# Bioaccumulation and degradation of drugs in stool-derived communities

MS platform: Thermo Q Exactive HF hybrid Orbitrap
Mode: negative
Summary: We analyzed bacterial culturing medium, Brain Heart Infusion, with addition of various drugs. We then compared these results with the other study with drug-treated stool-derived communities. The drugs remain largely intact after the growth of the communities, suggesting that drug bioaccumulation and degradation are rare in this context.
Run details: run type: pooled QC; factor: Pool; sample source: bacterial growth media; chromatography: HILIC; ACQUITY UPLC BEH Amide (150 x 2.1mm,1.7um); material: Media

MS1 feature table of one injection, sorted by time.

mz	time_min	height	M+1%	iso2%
483.103	0.42	1.5e5	-	-
267.010	0.42	1.5e5	-	-
331.022	0.42	1.4e5	-	-
449.240	0.42	1.4e5	-	-
359.135	0.42	1.4e5	-	-
303.028	0.42	1.4e5	-	-
393.177	0.42	1.4e5	-	-
433.245	0.42	1.3e5	-	-
171.007	0.42	1.3e5	-	-
319.231	0.42	1.2e5	-	-
203.002	0.43	1.3e6	-	-
229.098	0.43	1.1e6	14	-
235.926	0.43	9.1e5	-	-
186.040	0.43	7.1e5	-	-
249.153	0.43	6.5e5	-	-
217.018	0.43	6.0e5	-	-
127.000	0.43	5.7e5	-	-
291.200	0.43	5.5e5	-	-
153.022	0.43	4.9e5	-	-
224.935	0.43	4.3e5	-	-
215.038	0.43	4.0e5	-	-
428.186	0.43	3.7e5	-	-
201.022	0.43	3.3e5	-	-
267.018	0.43	3.2e5	-	-
311.169	0.43	2.8e5	-	-
354.240	0.43	2.7e5	-	-
165.019	0.43	2.5e5	-	-
379.198	0.43	2.5e5	-	-
299.919	0.43	2.4e5	-	-
325.185	0.43	2.4e5	-	-
96.959	0.43	1.9e5	-	-
252.948	0.44	1.5e5	-	-
181.098	0.44	1.1e6	11	-
128.948	0.44	6.2e5	-	-
213.070	0.44	6.1e5	-	-
175.061	0.44	3.8e5	-	-
93.045	0.44	3.2e5	-	-
245.154	0.44	3.1e5	-	-
372.116	0.44	3.1e5	-	-
167.046	0.44	2.2e5	-	-
399.132	0.44	2.1e5	-	-
151.051	0.44	2.0e5	-	-
61.039	0.44	1.8e5	-	-
129.038	0.44	1.7e5	-	-
94.994	0.45	1.2e6	-	-
280.134	0.45	8.4e5	-	-
328.118	0.45	5.6e5	-	-
130.943	0.45	4.8e5	-	-
257.819	0.45	4.7e5	-	-
255.822	0.45	4.6e5	-	-
242.013	0.45	3.9e5	-	-
129.019	0.45	3.4e5	-	-
197.808	0.45	2.7e5	-	-
173.926	0.45	2.6e5	-	-
330.116	0.45	2.4e5	-	-
195.810	0.45	2.0e5	-	-
259.816	0.45	1.5e5	-	-
137.035	0.45	1.4e5	-	-
199.805	0.45	1.3e5	-	-
180.103	0.46	8.5e5	-	-
162.838	0.46	5.9e5	-	-
160.841	0.46	5.4e5	-	-
187.861	0.46	5.0e5	-	-
180.899	0.46	2.7e5	-	-
248.922	0.46	2.1e5	-	-
164.836	0.46	2.1e5	-	-
207.918	0.46	1.5e5	-	-
129.975	0.46	1.4e5	-	-
231.088	0.46	9.5e5	13	-
421.187	0.46	4.7e5	23	-
189.858	0.46	3.5e5	-	-
166.087	0.46	3.4e5	-	-
146.965	0.46	2.6e5	-	-
167.931	0.46	2.0e5	-	-
136.909	0.46	1.5e5	-	-
134.864	0.46	1.3e5	-	-
119.946	0.46	1.2e5	-	-
116.928	0.47	1.3e6	-	-
71.013	0.47	4.4e5	-	-
140.985	0.47	3.6e5	-	-
240.911	0.47	3.0e5	-	-
263.114	0.47	2.8e5	-	-
215.033	0.47	2.2e5	-	-
318.125	0.47	2.1e5	-	-
132.867	0.47	2.0e5	-	-
225.061	0.47	1.8e5	-	-
204.027	0.47	1.7e5	-	-
291.106	0.47	1.5e5	-	-
264.019	0.47	1.5e5	-	-
92.050	0.47	1.3e5	-	-
102.956	0.47	1.3e5	-	-
159.012	0.47	1.3e5	-	-
240.124	0.47	1.2e5	-	-
222.113	0.48	5.1e5	-	-
152.071	0.48	4.0e5	-	-
173.118	0.48	3.2e5	-	-
274.986	0.48	1.8e5	-	-
117.928	0.48	1.6e5	-	-
208.098	0.49	1.1e6	-	-
273.135	0.49	1.1e6	15	-
289.130	0.49	1.1e6	14	-
173.081	0.49	9.7e5	-	-
259.119	0.49	9.5e5	14	-
172.080	0.49	9.2e5	-	-
138.055	0.49	9.0e5	-	-
184.134	0.49	8.0e5	-	-
125.060	0.49	7.6e5	-	-
276.124	0.49	6.4e5	16	-
189.040	0.49	4.4e5	-	-
183.066	0.49	4.3e5	-	-
112.040	0.49	3.5e5	-	-
194.082	0.49	3.4e5	-	-
141.055	0.49	3.0e5	-	-
198.059	0.49	2.5e5	-	-
225.077	0.49	2.5e5	-	-
239.092	0.49	2.4e5	-	-
231.124	0.49	2.1e5	-	-
194.045	0.49	1.7e5	-	-
116.071	0.49	1.4e6	-	-
145.086	0.49	1.3e6	-	-
159.102	0.49	1.0e6	-	-
229.144	0.49	8.1e5	-	-
169.050	0.49	7.7e5	-	-
313.177	0.49	7.6e5	16	-
228.160	0.49	6.3e5	-	-
226.108	0.49	5.6e5	-	-
217.108	0.49	4.4e5	-	-
260.096	0.49	3.9e5	-	-
262.109	0.49	2.8e5	-	-
153.055	0.49	2.6e5	-	-
170.118	0.49	2.5e5	-	-
158.064	0.49	2.5e5	-	-
181.087	0.49	2.3e5	-	-
141.091	0.49	2.1e5	-	-
173.045	0.49	1.5e5	-	-
164.035	0.50	7.4e5	-	-
115.039	0.50	6.6e5	-	-
169.086	0.50	4.9e5	-	-
213.077	0.50	4.6e5	-	-
256.098	0.50	2.0e5	-	-
168.066	0.50	1.3e5	-	-
325.176	0.50	1.2e5	-	-
299.161	0.51	1.2e6	18	-
214.145	0.51	9.1e5	-	-
157.050	0.51	7.5e5	-	-
131.071	0.51	6.6e5	-	-
268.081	0.51	6.3e5	-	-
401.193	0.51	4.2e5	-	-
341.021	0.51	4.2e5	20	-
283.076	0.51	3.3e5	-	-
128.107	0.51	2.8e5	-	-
139.076	0.51	2.8e5	-	-
242.082	0.51	1.9e5	-	-
154.050	0.51	1.8e5	-	-
258.052	0.51	1.7e5	-	-
423.176	0.51	1.6e5	-	-
387.178	0.51	1.3e5	-	-
285.071	0.51	1.3e5	-	-
325.966	0.51	1.2e5	-	-
229.108	0.51	1.0e6	-	-
239.140	0.51	8.9e5	13	-
203.092	0.51	4.0e5	-	-
300.018	0.51	3.1e5	-	-
182.118	0.51	2.0e5	-	-
98.024	0.52	1.0e6	-	-
262.145	0.52	5.4e5	20	-
156.012	0.52	5.3e5	-	-
401.230	0.52	3.9e5	-	-
201.040	0.52	3.7e5	-	-
212.093	0.52	3.1e5	-	-
314.122	0.52	2.7e5	-	-
212.129	0.52	2.2e5	-	-
248.093	0.52	1.6e5	-	-
268.117	0.52	1.6e5	-	-
139.039	0.52	1.5e5	-	-
111.081	0.52	1.3e5	-	-
172.061	0.53	9.6e5	-	-
162.055	0.53	8.6e5	-	-
215.129	0.53	8.0e5	-	-
153.022	0.53	5.5e5	-	-
197.045	0.53	5.3e5	-	-
299.919	0.53	3.1e5	-	-
239.997	0.53	2.9e5	-	-
138.019	0.53	2.6e5	-	-
248.129	0.53	2.3e5	-	-
311.169	0.53	1.9e5	-	-
130.032	0.53	1.7e5	-	-
269.060	0.53	1.6e5	-	-
315.218	0.53	1.6e5	-	-
196.098	0.53	1.3e5	-	-
271.082	0.53	1.3e5	-	-
155.034	0.53	1.2e5	-	-
343.049	0.54	8.1e5	-	-
190.087	0.54	7.1e5	-	-
225.124	0.54	6.7e5	16	-
285.146	0.54	5.9e5	-	-
244.098	0.54	5.3e5	-	-
253.002	0.54	5.0e5	-	-
194.996	0.54	4.9e5	-	-
230.996	0.54	3.6e5	-	-
435.033	0.54	3.6e5	-	-
124.040	0.54	2.9e5	-	-
199.058	0.54	2.9e5	-	-
93.034	0.54	2.3e5	-	-
231.160	0.54	2.2e5	-	-
301.202	0.54	2.1e5	-	-
256.119	0.54	1.9e5	-	-
269.187	0.54	1.9e5	-	-
325.185	0.54	1.7e5	-	-
273.125	0.54	1.7e5	-	-
213.994	0.54	1.7e5	-	-
180.030	0.54	1.6e5	-	-
204.993	0.54	1.5e5	-	-
237.124	0.54	1.5e5	-	-
267.135	0.54	1.4e5	-	-
250.120	0.54	1.4e5	-	-
114.092	0.54	1.3e5	-	-
327.005	0.54	1.3e5	-	-
128.948	0.54	9.5e5	-	-
354.240	0.54	8.5e5	18	-
163.039	0.54	4.2e5	-	-
273.098	0.54	3.9e5	-	-
259.192	0.54	3.8e5	-	-
229.072	0.54	3.2e5	-	-
152.035	0.54	3.1e5	-	-
275.150	0.54	2.3e5	-	-
269.114	0.54	2.2e5	-	-
216.087	0.54	2.2e5	-	-
168.102	0.54	2.2e5	-	-
291.145	0.54	2.1e5	-	-
232.101	0.54	2.0e5	-	-
396.214	0.54	1.9e5	-	-
391.034	0.54	1.8e5	-	-
292.119	0.54	1.7e5	-	-
85.065	0.54	1.6e5	-	-
188.998	0.54	1.6e5	-	-
127.951	0.54	1.5e5	-	-
272.114	0.54	1.5e5	-	-
99.925	0.54	1.5e5	-	-
179.071	0.54	1.5e5	-	-
111.044	0.54	1.4e5	-	-
359.171	0.54	1.3e5	-	-
317.007	0.54	1.3e5	-	-
271.130	0.55	7.6e5	-	-
139.003	0.55	6.2e5	-	-
255.172	0.55	4.1e5	-	-
224.093	0.55	3.8e5	-	-
214.072	0.55	3.6e5	-	-
283.130	0.55	3.5e5	-	-
273.171	0.55	3.1e5	-	-
110.024	0.55	3.0e5	-	-
177.040	0.55	3.0e5	-	-
178.050	0.55	2.8e5	-	-
227.054	0.55	2.4e5	-	-
319.140	0.55	2.2e5	-	-
253.119	0.55	2.2e5	-	-
297.145	0.55	2.0e5	-	-
305.216	0.55	1.6e5	-	-
254.103	0.55	1.5e5	-	-
322.177	0.55	1.5e5	-	-
182.045	0.55	1.4e5	-	-
271.999	0.55	1.4e5	-	-
261.134	0.55	1.3e5	-	-
223.109	0.55	1.2e5	-	-
188.897	0.56	3.9e5	-	-
355.128	0.56	2.6e5	-	-
512.148	0.56	2.5e5	-	-
340.224	0.56	1.9e5	-	-
202.929	0.56	1.7e5	-	-
302.140	0.56	1.6e5	-	-
203.129	0.56	1.5e5	-	-
299.198	0.56	1.5e5	-	-
239.112	0.56	1.4e5	-	-
139.006	0.56	1.4e5	-	-
219.052	0.56	1.3e5	-	-
153.066	0.56	1.2e6	7	-
126.019	0.56	6.4e5	-	-
85.029	0.56	2.9e5	-	-
329.234	0.56	2.5e5	-	-
187.061	0.57	1.1e6	9	-
228.124	0.57	5.5e5	-	-
330.135	0.57	5.1e5	-	-
250.109	0.57	3.9e5	-	-
309.146	0.57	3.1e5	-	-
220.947	0.57	1.8e5	-	-
231.015	0.57	1.8e5	-	-
95.024	0.58	8.4e5	-	-
285.182	0.58	5.6e5	16	-
242.013	0.58	5.3e5	-	-
153.030	0.58	5.2e5	-	-
421.187	0.58	4.1e5	-	-
255.932	0.58	3.8e5	-	-
259.155	0.58	1.7e5	-	-
109.040	0.58	1.4e5	-	-
143.051	0.58	1.3e5	-	-
211.108	0.58	1.2e5	-	-
238.108	0.58	8.6e5	-	-
167.034	0.58	5.2e5	-	-
103.039	0.58	4.5e5	-	-
273.088	0.58	3.0e5	-	-
275.140	0.58	3.0e5	-	-
174.059	0.58	2.8e5	-	-
127.076	0.58	2.6e5	-	-
257.984	0.58	2.5e5	-	-
185.042	0.58	2.4e5	-	-
157.086	0.58	2.2e5	-	-
437.292	0.58	1.6e5	-	-
147.044	0.58	1.4e5	-	-
218.085	0.59	1.2e6	15	-
271.167	0.59	7.1e5	16	-
216.980	0.59	4.6e5	-	-
205.073	0.59	3.4e5	-	-
207.051	0.59	2.9e5	-	-
247.119	0.59	2.6e5	-	-
317.172	0.59	2.5e5	-	-
279.109	0.59	2.2e5	-	-
244.029	0.59	2.1e5	-	-
186.023	0.60	9.5e5	-	-
260.970	0.60	8.1e5	-	-
229.033	0.60	6.8e5	-	-
249.153	0.60	5.7e5	-	-
182.009	0.60	4.9e5	-	-
323.099	0.60	4.2e5	-	-
199.072	0.60	2.9e5	-	-
301.974	0.60	2.2e5	-	-
333.028	0.60	1.8e5	-	-
345.080	0.60	1.8e5	-	-
184.043	0.60	1.5e5	-	-
250.942	0.60	1.4e5	-	-
199.978	0.60	1.2e5	-	-
257.067	0.60	1.2e5	-	-
220.098	0.61	5.9e5	19	-
230.082	0.61	3.9e5	-	-
114.981	0.61	2.8e5	-	-
198.077	0.61	2.6e5	-	-
217.072	0.61	2.0e5	-	-
289.156	0.61	1.6e5	-	-
179.046	0.61	1.5e5	-	-
318.124	0.61	1.4e5	-	-
242.103	0.61	1.3e5	-	-
278.140	0.61	1.3e5	-	-
142.032	0.61	1.0e6	-	-
305.115	0.61	9.7e5	22	-
257.114	0.61	5.3e5	-	-
245.096	0.61	2.7e5	-	-
171.027	0.61	2.6e5	-	-
128.071	0.61	2.5e5	-	-
358.166	0.61	2.5e5	-	-
360.168	0.61	2.5e5	-	-
108.045	0.61	2.4e5	-	-
202.072	0.61	2.4e5	-	-
274.093	0.61	2.2e5	-	-
295.085	0.61	1.9e5	-	-
289.012	0.61	1.8e5	-	-
63.961	0.61	1.8e5	-	-
339.156	0.61	1.7e5	-	-
185.962	0.61	1.7e5	-	-
199.061	0.61	1.4e5	-	-
485.277	0.61	1.4e5	-	-
359.033	0.61	1.3e5	-	-
220.061	0.61	1.3e5	-	-
128.959	0.61	1.2e5	-	-
61.987	0.62	1.3e6	-	-
185.081	0.62	7.6e5	14	-
78.985	0.62	6.9e5	-	-
203.056	0.62	6.2e5	-	-
202.965	0.62	5.5e5	-	-
358.150	0.62	5.2e5	-	-
99.044	0.62	4.5e5	-	-
451.293	0.62	3.0e5	-	-
241.156	0.62	2.1e5	-	-
175.097	0.62	1.8e5	-	-
123.019	0.62	1.8e5	-	-
241.029	0.62	1.8e5	-	-
168.066	0.62	1.8e5	-	-
216.124	0.62	1.4e5	-	-
359.096	0.62	1.3e5	-	-
321.147	0.62	1.2e5	-	-
257.151	0.63	1.1e6	13	-
180.981	0.63	5.4e5	-	-
303.156	0.63	3.7e5	-	-
331.178	0.63	3.0e5	-	-
206.996	0.63	3.0e5	-	-
307.153	0.63	3.0e5	-	-
212.038	0.63	2.4e5	-	-
288.109	0.63	1.7e5	-	-
184.007	0.63	1.7e5	-	-
227.104	0.63	1.2e5	-	-
228.034	0.64	4.9e5	-	-
125.024	0.64	4.6e5	-	-
231.124	0.64	3.4e5	-	-
264.019	0.64	3.3e5	-	-
178.965	0.64	2.8e5	-	-
240.085	0.64	2.8e5	-	-
318.028	0.64	2.5e5	-	-
283.167	0.64	2.3e5	-	-
262.109	0.64	2.1e5	-	-
180.030	0.64	2.0e5	-	-
204.070	0.64	1.9e5	-	-
371.144	0.64	1.7e5	-	-
